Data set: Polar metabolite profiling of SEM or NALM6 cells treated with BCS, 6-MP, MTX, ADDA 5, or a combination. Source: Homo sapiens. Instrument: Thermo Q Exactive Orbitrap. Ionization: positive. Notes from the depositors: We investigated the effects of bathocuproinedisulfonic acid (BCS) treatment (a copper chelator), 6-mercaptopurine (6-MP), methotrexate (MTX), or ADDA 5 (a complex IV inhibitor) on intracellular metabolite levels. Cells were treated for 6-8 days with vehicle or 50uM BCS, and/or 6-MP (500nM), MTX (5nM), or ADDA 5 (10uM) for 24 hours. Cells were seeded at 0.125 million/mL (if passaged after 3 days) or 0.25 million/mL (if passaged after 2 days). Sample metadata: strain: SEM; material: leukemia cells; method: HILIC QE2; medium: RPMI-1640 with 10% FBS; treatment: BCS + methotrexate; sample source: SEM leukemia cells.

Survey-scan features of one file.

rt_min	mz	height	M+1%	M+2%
11.20	310.067	1.1e5	-	-
11.20	447.088	1.1e5	-	-
11.22	348.070	1.1e6	-	-
11.22	344.108	2.5e5	-	-
11.22	316.066	2.3e5	-	-
11.22	497.126	2.1e5	-	-
11.22	551.953	2.0e5	-	-
11.22	305.061	1.8e5	-	-
11.22	165.051	1.8e5	-	-
11.22	442.063	1.8e5	-	-
11.22	432.125	1.5e5	-	-
11.22	300.071	1.4e5	-	-
11.22	245.066	1.3e5	-	-
11.22	389.119	1.2e5	-	-
11.22	223.092	1.1e5	-	-
11.22	155.034	1.1e5	-	-
11.25	317.061	1.2e6	14	-
11.25	403.146	7.9e5	20	-
11.25	407.129	6.4e5	-	-
11.25	207.061	4.5e5	-	-
11.25	422.092	2.1e5	-	-
11.25	298.055	2.0e5	-	-
11.25	393.113	2.0e5	-	-
11.25	376.087	1.9e5	-	-
11.25	429.039	1.5e5	-	-
11.25	287.040	1.3e5	-	-
11.25	147.092	1.3e5	-	-
11.25	322.095	1.2e5	-	-
11.25	86.060	1.1e5	-	-
11.27	262.056	1.5e5	-	-
11.27	578.147	1.3e5	-	-
11.27	465.146	1.2e5	-	-
11.30	335.072	9.2e5	16	-
11.30	176.038	1.7e5	-	-
11.30	260.197	1.2e5	-	-
11.30	281.099	1.1e5	-	-
11.32	303.047	7.1e5	-	-
11.32	387.064	4.9e5	-	-
11.32	364.065	2.7e5	-	-
11.32	134.039	2.2e5	-	-
11.32	177.058	1.6e5	-	-
11.32	245.040	1.3e5	-	-
11.32	380.167	1.1e5	-	-
11.32	127.050	1.1e5	-	-
11.34	74.024	8.8e5	-	-
11.34	706.015	7.7e5	27	21
11.34	251.087	4.7e5	-	-
11.34	70.029	1.2e5	-	-
11.37	131.045	7.5e5	-	-
11.37	359.070	6.8e5	-	-
11.37	164.055	4.1e5	-	-
11.37	375.075	2.4e5	-	-
11.37	178.048	2.3e5	-	-
11.37	343.040	1.8e5	-	-
11.37	744.083	1.8e5	-	-
11.37	243.026	1.3e5	-	-
11.39	353.093	8.4e5	-	-
11.39	157.061	3.0e5	-	-
11.39	215.007	1.7e5	-	-
11.39	200.067	1.4e5	-	-
11.39	194.085	1.4e5	-	-
11.39	433.331	1.3e5	-	-
11.42	155.082	6.9e5	-	-
11.42	181.025	3.5e5	-	-
11.42	394.109	2.9e5	-	-
11.42	506.126	1.2e5	-	-
11.42	338.341	1.1e5	-	-
11.44	211.035	4.1e5	-	-
11.44	382.109	3.8e5	-	-
11.44	319.113	1.6e5	-	-
11.44	172.108	1.6e5	-	-
11.44	346.077	1.2e5	-	-
11.44	205.082	1.1e5	-	-
11.47	391.044	4.2e5	-	-
11.47	202.035	3.3e5	-	-
11.47	269.038	2.8e5	-	-
11.47	356.082	1.4e5	-	-
11.47	178.123	1.4e5	-	-
11.47	441.079	1.1e5	-	-
11.49	375.114	6.5e5	14	-
11.49	365.070	3.4e5	-	-
11.49	334.088	3.3e5	-	-
11.49	307.066	2.4e5	-	-
11.49	289.055	1.4e5	-	-
11.49	243.050	1.3e5	-	-
11.49	502.080	1.1e5	-	-
11.49	680.479	1.1e5	-	-
11.52	470.080	2.7e5	-	-
11.52	477.099	2.3e5	-	-
11.52	360.113	2.2e5	-	-
11.52	462.087	2.0e5	-	-
11.52	460.203	1.1e5	-	-
11.54	470.115	3.0e5	-	-
11.54	355.098	2.3e5	-	-
11.54	287.087	2.0e5	-	-
11.54	184.065	1.4e5	-	-
11.54	493.142	1.1e5	-	-
11.57	327.080	1.4e6	-	-
11.57	495.110	4.2e5	26	-
11.57	350.156	1.8e5	-	-
11.57	280.114	1.8e5	-	-
11.57	343.054	1.7e5	-	-
11.57	209.049	1.5e5	-	-
11.57	252.993	1.2e5	-	-
11.59	189.051	7.7e5	-	-
11.59	230.027	7.4e5	-	-
11.59	183.040	5.4e5	-	-
11.59	404.025	3.2e5	-	-
11.59	484.277	2.1e5	-	-
11.59	432.077	1.9e5	-	-
11.59	184.066	1.1e5	-	-
11.62	206.114	1.1e6	-	-
11.62	147.029	9.0e5	-	-
11.62	361.087	5.0e5	-	-
11.62	251.027	4.0e5	-	-
11.62	576.131	3.0e5	-	-
11.62	181.009	2.9e5	-	-
11.62	162.040	2.9e5	-	-
11.62	246.001	1.9e5	-	-
11.62	290.146	1.3e5	-	-
11.62	184.082	1.2e5	-	-
11.62	163.072	1.1e5	-	-
11.64	156.029	2.8e5	-	-
11.64	513.120	2.1e5	-	-
11.64	407.092	1.5e5	-	-
11.64	167.045	1.4e5	-	-
11.64	399.250	1.3e5	-	-
11.66	253.103	4.2e5	-	-
11.66	537.038	2.4e5	-	-
11.66	118.079	1.2e5	-	-
11.71	645.131	2.8e5	31	-
11.71	437.105	2.5e5	-	-
11.71	266.134	1.4e5	-	-
11.71	425.084	1.1e5	-	-
11.74	267.118	2.7e5	-	-
11.74	618.324	2.3e5	-	-
11.76	377.082	1.3e6	15	-
11.76	475.083	3.0e5	-	-
11.76	237.127	3.0e5	-	-
11.76	275.051	2.3e5	-	-
11.76	457.072	1.9e5	-	-
11.76	474.085	1.5e5	-	-
11.76	206.077	1.4e5	-	-
11.76	165.030	1.3e5	-	-
11.79	231.061	6.5e5	-	-
11.79	469.130	2.7e5	-	-
11.79	405.075	2.5e5	-	-
11.79	434.092	1.9e5	-	-
11.79	512.137	1.7e5	-	-
11.79	410.140	1.6e5	-	-
11.79	186.040	1.3e5	-	-
11.79	540.132	1.2e5	-	-
11.79	498.109	1.1e5	-	-
11.81	383.093	9.1e5	13	-
11.81	320.108	7.9e5	15	-
11.81	302.098	7.7e5	12	-
11.81	386.080	6.9e5	-	-
11.81	618.073	3.8e5	-	-
11.81	598.000	3.4e5	22	-
11.81	740.009	2.4e5	-	-
11.81	706.082	2.1e5	-	-
11.81	268.066	1.7e5	-	-
11.81	345.056	1.6e5	-	-
11.81	174.998	1.6e5	-	-
11.81	416.082	1.4e5	-	-
11.81	549.168	1.3e5	-	-
11.81	450.087	1.3e5	-	-
11.81	211.019	1.2e5	-	-
11.81	419.093	1.2e5	-	-
11.81	617.697	1.1e5	-	-
11.84	344.108	3.6e5	-	-
11.84	129.018	3.2e5	-	-
11.84	301.066	3.2e5	-	-
11.84	706.225	2.8e5	-	-
11.84	336.092	2.6e5	-	-
11.84	369.054	2.5e5	-	-
11.84	233.027	2.3e5	-	-
11.84	199.108	1.9e5	-	-
11.84	274.067	1.8e5	-	-
11.84	209.056	1.6e5	-	-
11.84	191.164	1.5e5	-	-
11.84	614.161	1.3e5	-	-
11.84	179.045	1.3e5	-	-
11.86	240.050	7.3e5	-	-
11.86	319.077	6.5e5	-	-
11.86	617.947	3.6e5	-	-
11.86	172.024	2.9e5	-	-
11.86	395.093	2.2e5	-	-
11.86	269.038	2.2e5	-	-
11.86	238.038	2.1e5	-	-
11.86	354.103	1.5e5	-	-
11.86	618.449	1.2e5	-	-
11.86	264.082	1.1e5	-	-
11.89	244.045	8.2e5	9	-
11.89	443.052	3.9e5	-	-
11.89	220.093	3.8e5	-	-
11.89	165.051	2.9e5	-	-
11.89	618.198	2.8e5	-	-
11.89	323.046	2.2e5	-	-
11.89	226.035	2.1e5	-	-
11.89	211.035	1.9e5	-	-
11.89	144.029	1.8e5	-	-
11.89	302.061	1.2e5	-	-
11.89	187.035	1.2e5	-	-
11.89	274.041	1.1e5	-	-
11.91	236.052	2.2e5	-	-
11.91	156.991	2.1e5	-	-
11.91	465.034	2.0e5	-	-
11.91	200.041	1.4e5	-	-
11.91	213.036	1.3e5	-	-
11.94	195.025	1.0e6	-	-
11.94	164.067	1.0e6	11	17
11.94	613.158	4.3e5	-	-
11.94	82.014	4.0e5	-	-
11.94	506.078	3.5e5	-	-
11.94	124.041	2.7e5	-	-
11.94	197.023	1.7e5	-	-
11.94	124.024	1.5e5	-	-
11.94	196.025	1.3e5	-	-
11.94	157.989	1.1e5	-	-
11.94	141.051	1.1e5	-	-
11.96	289.066	3.8e5	-	-
11.96	239.139	3.4e5	-	-
11.96	706.368	1.9e5	-	-
11.99	262.050	6.6e5	-	-
11.99	176.103	5.8e5	-	-
11.99	619.166	4.4e5	19	-
11.99	617.822	3.2e5	-	-
11.99	485.125	2.0e5	-	-
11.99	590.089	1.9e5	-	-
11.99	705.939	1.9e5	-	-
11.99	203.150	1.9e5	-	-
11.99	270.103	1.3e5	-	-
11.99	380.093	1.3e5	-	-
12.01	126.055	8.0e5	-	-
12.01	348.056	5.5e5	-	-
12.01	164.103	3.4e5	-	-
12.04	144.066	7.0e5	-	-
12.04	388.048	4.8e5	15	-
12.04	454.097	3.2e5	-	-
12.04	265.066	2.7e5	-	-
12.09	352.087	4.4e5	-	-
12.09	344.059	2.2e5	-	-
12.11	263.087	4.2e5	-	-
12.11	115.039	1.4e5	-	-
12.14	190.119	5.5e5	-	-
12.14	467.114	4.2e5	-	-
12.14	245.077	3.6e5	-	-
12.14	249.072	3.4e5	-	-
12.16	603.142	2.7e5	22	-
12.16	333.056	1.3e5	-	-
12.16	308.109	1.3e5	-	-
12.21	613.125	1.1e6	-	-
12.21	716.982	1.3e5	-	-
12.24	502.002	1.2e6	14	-
12.24	523.972	2.4e5	25	-
12.24	364.051	1.5e5	-	-
12.24	442.073	1.1e5	-	-
12.26	506.945	1.2e6	22	15
12.26	547.972	8.7e5	23	16
12.26	444.031	7.3e5	-	-
12.26	97.029	1.4e5	-	-
12.26	152.057	1.2e5	-	-
12.29	320.108	5.9e5	11	-
12.29	614.128	3.0e5	-	-
12.31	386.081	3.6e5	14	17
12.31	264.082	1.4e5	-	-
12.31	363.055	1.1e5	-	-
12.34	384.077	5.9e5	15	-
12.34	319.066	4.3e5	-	-
12.34	310.008	1.7e5	-	-
12.34	417.970	1.3e5	-	-
12.36	320.061	8.4e5	11	-
12.36	401.103	2.0e5	-	-
12.36	344.072	1.2e5	-	-
12.39	245.040	4.7e5	-	-
12.39	176.995	2.5e5	-	-
12.39	227.030	2.1e5	-	-
12.39	292.982	1.9e5	-	-
12.39	305.061	1.6e5	-	-
12.39	356.082	1.6e5	-	-
12.39	314.964	1.1e5	-	-
12.39	389.032	1.1e5	-	-
12.41	337.135	6.3e5	10	-
12.41	263.123	1.4e5	-	-
12.46	341.003	1.8e5	-	-
12.46	314.050	1.6e5	-	-
12.46	362.985	1.5e5	-	-
12.46	472.083	1.4e5	-	-
12.49	606.085	2.6e5	-	-
12.49	396.077	1.7e5	-	-
12.49	385.049	1.1e5	-	-
12.51	362.083	1.3e6	13	-
12.51	322.992	5.5e5	-	-
12.51	621.318	2.4e5	-	-
12.51	474.100	1.5e5	-	-
12.56	461.104	1.0e6	18	-
12.56	621.568	2.0e5	-	-
12.56	621.694	1.3e5	-	-
12.56	256.045	1.1e5	-	-
12.56	348.070	1.1e5	-	-
12.59	505.960	6.3e5	-	-
12.59	501.097	2.6e5	24	-
12.59	546.988	1.1e5	-	-
12.61	383.022	2.9e5	-	-
12.61	353.003	1.1e5	-	-
12.61	364.087	1.1e5	-	-
12.64	709.791	4.0e5	-	-
12.64	710.363	3.3e5	-	-
12.64	621.443	2.7e5	-	-
12.64	378.066	2.5e5	-	-
12.64	621.192	2.3e5	-	-
12.64	993.305	1.5e5	-	-
12.66	361.040	7.9e5	14	-
12.66	710.077	5.1e5	-	-
12.66	827.922	3.3e5	140	-
12.66	337.076	2.5e5	-	-
12.66	493.094	2.0e5	-	-
12.66	335.072	1.5e5	-	-
12.66	249.024	1.5e5	-	-
12.66	338.119	1.5e5	-	-
12.66	266.050	1.4e5	-	-
12.69	709.647	1.9e5	-	-
12.69	710.506	1.9e5	-	-
12.69	88.039	1.8e5	-	-
12.69	536.137	1.4e5	-	-
12.69	342.043	1.1e5	-	-
12.69	370.077	1.1e5	-	-
12.71	709.934	6.4e5	-	-
12.71	710.220	4.6e5	-	-
12.71	248.040	2.6e5	-	-
12.71	242.077	1.1e5	-	-
12.74	344.049	7.9e5	16	-
12.74	288.082	5.7e5	10	-
12.74	289.066	5.6e5	10	-
12.74	159.040	5.5e5	-	-
12.74	611.178	4.6e5	20	-
12.74	245.077	4.1e5	-	-
12.74	828.089	3.6e5	-	-
12.74	185.056	3.0e5	-	-
12.74	136.039	3.0e5	-	-
12.74	189.160	2.0e5	-	-
12.74	993.907	1.9e5	-	-
12.74	993.707	1.8e5	-	-
12.74	270.072	1.5e5	-	-
12.74	827.755	1.4e5	79	-
12.74	197.056	1.3e5	-	-
12.74	228.050	1.2e5	-	-
12.74	766.775	1.2e5	-	-
12.74	351.150	1.1e5	-	-
12.74	712.077	1.1e5	-	-
12.74	448.024	1.1e5	-	-
12.76	993.506	1.8e5	-	-
12.76	369.249	1.6e5	-	-
12.76	507.110	1.5e5	-	-
12.76	601.126	1.4e5	-	-
12.76	350.057	1.3e5	-	-
12.76	280.114	1.3e5	-	-
12.76	304.023	1.1e5	-	-
12.79	403.061	4.5e5	17	-
12.79	425.043	1.8e5	-	-
12.81	243.965	3.0e5	-	-
12.81	828.423	2.9e5	-	-
12.81	392.082	2.1e5	-	-
12.84	398.092	1.6e5	-	-
12.84	828.590	1.5e5	-	-
12.86	407.043	6.1e5	14	-
12.86	402.087	6.0e5	12	-
12.86	359.058	3.0e5	-	-
12.86	321.045	2.3e5	-	-
12.89	424.101	6.6e5	17	-
12.89	480.098	4.6e5	19	-
12.89	463.071	2.7e5	-	-
12.89	485.053	2.5e5	-	-
12.89	360.055	1.5e5	-	-
12.89	549.132	1.3e5	-	-
12.91	333.093	7.5e5	14	-
12.96	301.055	1.1e5	-	-
12.99	334.077	6.1e5	13	-
12.99	510.121	2.4e5	18	-
12.99	536.007	1.3e5	30	-
13.01	377.082	1.4e5	-	-
13.04	406.059	3.5e5	13	-
13.06	133.097	6.1e5	-	-
13.06	116.071	4.3e5	-	-
13.06	511.091	1.1e5	-	-
13.06	115.087	1.1e5	-	-
13.19	339.055	1.9e5	-	-
13.21	278.134	1.3e5	-	-
13.27	545.965	6.4e5	28	-
13.27	230.113	3.7e5	11	-
13.27	586.994	3.2e5	29	16
13.27	563.977	2.5e5	21	18
13.27	405.009	1.7e5	-	-
13.27	153.018	1.6e5	-	-
13.29	482.114	3.3e5	20	-
13.29	327.034	2.6e5	-	-
13.29	171.029	2.5e5	-	-
13.29	386.071	2.4e5	-	-
13.29	152.057	1.8e5	-	-
